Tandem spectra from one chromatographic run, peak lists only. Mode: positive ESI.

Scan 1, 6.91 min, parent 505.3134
{"moz": [79.899,105.070,106.072,182.859,191.817,298.038,317.209,319.073,320.203,327.769,336.049,349.958,505.313],
 "abundance": [6,12,6,6,6,6,12,7,7,7,7,6,100]}

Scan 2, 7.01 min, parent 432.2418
{"moz": [56.965,73.952,84.960,138.832,198.922,246.193,391.215,409.226,410.230,427.236],
 "abundance": [2,3,18,3,3,3,11,100,4,7]}

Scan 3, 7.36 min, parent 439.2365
{"moz": [56.965,89.060,147.905,205.012,241.912,252.007,319.194,320.197,326.075,337.205,360.222,393.230,393.278,435.370],
 "abundance": [3,4,3,3,3,4,100,6,4,85,4,11,6,3]}

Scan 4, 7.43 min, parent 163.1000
{"moz": [71.929,72.937,90.948,93.070,100.024,105.033,107.085,113.964,118.035,121.101,122.071,123.079,131.974,133.953,135.044,135.091,145.028,163.098],
 "abundance": [4,29,15,3,14,6,3,84,7,3,8,3,41,4,7,3,6,100]}

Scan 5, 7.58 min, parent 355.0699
{"moz": [61.011,71.086,72.001,73.047,75.026,79.021,91.057,93.036,95.016,117.073,131.088,244.724,268.977,285.007,303.021,313.290,332.302,355.068],
 "abundance": [7,9,6,41,9,11,100,26,38,34,12,6,8,44,8,9,8,29]}

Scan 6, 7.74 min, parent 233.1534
{"moz": [95.086,145.101,149.191,152.813,174.101,187.148,215.142,233.156],
 "abundance": [6,8,7,6,6,10,13,100]}

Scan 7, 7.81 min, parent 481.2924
{"moz": [53.048,154.867,179.802,277.171,355.224,356.228,481.292],
 "abundance": [1,1,1,1,30,2,100]}

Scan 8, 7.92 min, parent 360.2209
{"moz": [56.965,319.194,320.197,337.205,338.210,342.213,360.219],
 "abundance": [2,99,13,100,12,2,7]}

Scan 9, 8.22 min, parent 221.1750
{"moz": [72.937,81.018,90.947,94.026,113.964,114.972,115.943,131.974,133.953,138.959,156.970,162.103,174.979,179.985],
 "abundance": [3,4,4,5,16,2,4,4,4,34,100,3,4,4]}

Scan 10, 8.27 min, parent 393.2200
{"moz": [72.937,305.119,307.135,309.151,311.165,325.147,327.161,328.178,329.177,330.180,347.188,348.194,352.194,370.204],
 "abundance": [4,2,13,22,18,5,13,2,100,9,36,3,5,2]}

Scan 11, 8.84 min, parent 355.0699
{"moz": [61.011,73.047,75.026,79.021,91.057,93.037,95.016,103.075,117.073,131.089,268.978,285.009,286.010,303.019,313.292,331.302,355.070],
 "abundance": [6,38,7,9,100,14,14,5,10,9,11,50,3,5,3,3,33]}

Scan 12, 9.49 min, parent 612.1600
{"moz": [75.024,91.058,93.867,102.124,117.856,120.977,207.087,219.984,223.063,225.043,239.910,281.051,285.010,297.111,299.062,355.069,522.195,602.366],
 "abundance": [5,6,5,5,5,5,5,6,32,34,6,13,8,6,100,44,7,8]}

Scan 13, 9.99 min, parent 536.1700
{"moz": [73.047,91.057,149.045,167.055,221.084,223.064,225.043,239.095,281.050,283.030,299.061,300.062,344.977,359.028,415.036],
 "abundance": [10,21,16,43,3,5,6,10,11,6,100,12,12,8,10]}

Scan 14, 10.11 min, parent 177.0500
{"moz": [56.025,59.996,65.964,107.049,145.029,149.060,153.937,157.199],
 "abundance": [6,5,6,55,11,100,7,8]}

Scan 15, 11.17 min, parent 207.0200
{"moz": [115.964,116.972,133.975,156.990,165.113,165.991,184.001],
 "abundance": [100,6,26,4,4,5,11]}

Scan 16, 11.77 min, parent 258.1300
{"moz": [58.065,59.061,90.976,135.092,136.087,136.828,140.068,156.823,176.118,182.060,198.102,200.119,216.125,217.108,217.146,230.141,241.106,258.134],
 "abundance": [6,6,6,7,7,6,13,6,9,6,7,8,10,12,9,7,9,100]}

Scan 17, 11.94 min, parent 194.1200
{"moz": [58.066,70.942,70.958,71.941,71.952,88.952,111.968,112.967,112.978,129.979,130.966,130.977,130.989,135.044,146.974,148.977,152.995,194.117],
 "abundance": [15,20,6,22,55,5,100,75,15,36,20,26,17,51,4,36,4,71]}

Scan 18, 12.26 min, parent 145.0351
{"moz": [62.929,78.997,84.960,97.008,99.044,102.970,103.955,104.008,121.966,122.019,126.955,145.035],
 "abundance": [8,2,19,10,4,5,4,3,45,100,2,3]}

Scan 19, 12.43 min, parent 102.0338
{"moz": [56.965,60.958,60.987,71.952,74.060,78.997,83.930,84.960,97.008],
 "abundance": [22,5,4,19,9,13,2,100,75]}

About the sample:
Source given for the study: C57BL/6N
Mass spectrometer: Q Exactive
Run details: method: C18 reverse phase, positive mode, Q Exactive; latitude and longitude as deposited: 42.06 N, 87.67 W; extract: methanol-water (1:1); time: pre sleep deprivation; material: rodent bedding
Title: ONR Primary - Stool
Tags: sleep, GNPS, ONR, Stool, Metabolomics
